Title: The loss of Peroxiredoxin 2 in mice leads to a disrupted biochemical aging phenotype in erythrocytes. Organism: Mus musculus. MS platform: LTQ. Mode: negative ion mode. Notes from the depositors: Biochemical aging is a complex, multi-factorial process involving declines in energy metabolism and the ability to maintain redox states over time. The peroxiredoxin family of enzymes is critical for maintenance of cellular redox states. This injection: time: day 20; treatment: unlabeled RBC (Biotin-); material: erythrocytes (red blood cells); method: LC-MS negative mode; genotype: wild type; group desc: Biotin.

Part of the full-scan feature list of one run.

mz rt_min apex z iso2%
696.0 5.77 4.5e3 - -
204.3 5.77 4.3e3 - -
880.5 5.77 2.9e3 - -
423.4 5.77 1.3e4 - -
580.0 5.77 1.2e4 1 -
506.6 5.77 9.7e3 - -
363.4 5.77 9.4e3 - -
638.8 5.77 9.2e3 - -
667.2 5.77 8.9e3 - -
889.1 5.77 7.2e3 - -
611.3 5.77 7.1e3 - -
194.2 5.77 6.8e3 - -
677.8 5.77 6.2e3 - -
378.4 5.77 5.7e3 - -
522.8 5.77 5.7e3 - -
484.7 5.77 4.7e3 - -
498.7 5.77 4.2e3 - -
430.2 5.77 3.7e3 - -
904.9 5.77 3.6e3 - -
246.2 5.78 1.1e4 - -
400.8 5.78 1.0e4 - -
521.8 5.78 8.8e3 - -
261.2 5.78 8.0e3 - -
422.3 5.78 5.4e3 - -
385.5 5.78 5.3e3 - -
843.3 5.78 4.8e3 - -
494.8 5.78 4.5e3 - -
491.1 5.78 2.9e3 - -
444.4 5.79 1.3e4 - -
236.2 5.79 1.0e4 - -
858.9 5.79 9.3e3 - -
669.0 5.79 6.9e3 - -
401.6 5.79 6.3e3 - -
368.5 5.79 5.6e3 - -
377.4 5.79 4.6e3 - -
376.3 5.79 4.2e3 - -
388.6 5.79 4.2e3 - -
485.1 5.79 3.9e3 - -
768.6 5.79 3.9e3 - -
259.0 5.79 1.5e4 - -
659.7 5.79 1.2e4 - -
510.8 5.79 1.0e4 1 -
482.6 5.79 8.9e3 - -
280.3 5.79 8.4e3 - -
690.7 5.79 5.2e3 - -
416.3 5.79 5.1e3 - -
864.0 5.79 5.1e3 - -
541.7 5.79 4.8e3 - -
266.3 5.79 4.0e3 - -
322.3 5.79 3.3e3 - -
354.6 5.80 1.0e4 - -
382.7 5.80 1.0e4 - -
497.1 5.80 9.3e3 - -
467.4 5.80 8.6e3 - -
574.4 5.80 7.1e3 - -
338.5 5.80 6.5e3 - -
869.4 5.80 6.2e3 - -
373.9 5.80 6.2e3 - -
578.3 5.80 5.6e3 - -
465.9 5.80 5.6e3 - -
428.2 5.80 4.1e3 - -
462.4 5.80 3.7e3 - -
215.2 5.81 1.4e4 - -
209.1 5.81 9.3e3 - -
829.8 5.81 8.3e3 - -
868.5 5.81 6.3e3 - -
512.8 5.81 6.3e3 - -
370.8 5.81 5.7e3 - -
292.5 5.81 3.7e3 - -
231.2 5.81 1.0e4 - -
413.1 5.81 9.4e3 - -
806.4 5.81 8.8e3 - -
448.5 5.81 8.5e3 - -
666.0 5.81 7.2e3 - -
676.7 5.81 7.0e3 - -
552.6 5.81 4.6e3 - -
842.5 5.81 4.4e3 - -
399.0 5.82 1.4e4 - -
401.0 5.82 9.8e3 - -
823.2 5.82 8.6e3 - -
818.4 5.82 6.6e3 - -
383.6 5.82 6.0e3 - -
234.2 5.82 5.3e3 - -
722.7 5.82 4.5e3 - -
608.6 5.82 4.3e3 - -
540.8 5.82 4.1e3 - -
390.3 5.82 3.4e3 - -
881.5 5.83 1.0e4 - -
386.5 5.83 7.8e3 - -
497.4 5.83 6.4e3 - -
596.1 5.83 6.1e3 - -
816.3 5.83 5.7e3 - -
385.0 5.83 5.4e3 - -
156.2 5.83 4.6e3 - -
274.3 5.83 4.0e3 - -
509.6 5.83 3.6e3 - -
470.9 5.83 3.4e3 - -
182.2 5.83 1.1e4 - -
410.6 5.83 1.1e4 - -
778.9 5.83 9.5e3 - -
